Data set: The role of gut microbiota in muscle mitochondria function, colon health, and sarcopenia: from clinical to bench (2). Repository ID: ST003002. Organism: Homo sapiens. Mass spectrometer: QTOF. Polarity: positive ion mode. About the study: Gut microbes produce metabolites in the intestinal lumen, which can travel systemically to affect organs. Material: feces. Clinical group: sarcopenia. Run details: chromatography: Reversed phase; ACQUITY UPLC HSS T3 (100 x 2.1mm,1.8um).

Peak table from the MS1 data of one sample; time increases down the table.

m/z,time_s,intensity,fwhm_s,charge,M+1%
259.939,133,2.9e2,4,-,-
194.067,134,9.2e2,3,-,-
322.201,134,4.2e2,2,-,-
325.089,134,3.6e2,3,-,-
428.189,134,2.8e2,3,-,-
346.197,134,4.7e2,3,-,-
133.928,134,2.7e2,6,-,-
114.092,135,1.2e3,3,-,-
245.088,135,1.0e3,3,-,-
170.057,135,8.2e2,2,-,-
267.133,135,4.0e2,5,-,-
272.937,135,3.9e2,51,-,-
295.165,135,2.8e2,4,-,-
237.123,135,8.4e2,4,-,-
299.123,135,7.7e2,3,-,-
116.070,135,6.1e2,16,-,-
222.077,135,4.9e2,3,-,-
209.079,135,4.3e2,15,-,-
195.064,135,3.8e2,7,-,-
61.527,135,3.6e2,4,-,-
128.951,135,3.1e2,4,-,-
126.091,136,8.4e2,3,-,-
207.110,136,6.3e2,3,-,-
282.120,136,5.6e2,6,-,-
449.148,136,2.5e2,2,-,-
128.107,136,1.1e3,5,-,-
68.995,136,6.8e2,51,-,-
474.172,136,4.9e2,3,-,-
169.061,137,5.2e2,2,-,-
376.170,137,3.2e2,2,-,-
78.023,137,2.9e2,2,-,-
115.954,137,2.8e2,8,-,-
111.080,137,3.1e2,5,-,-
182.080,138,5.8e2,5,-,-
139.075,138,5.6e2,59,-,-
142.087,138,4.2e2,2,-,-
221.090,138,8.6e2,2,-,-
160.097,138,5.9e2,3,-,-
248.139,138,5.7e2,3,-,-
84.081,138,4.4e2,21,-,-
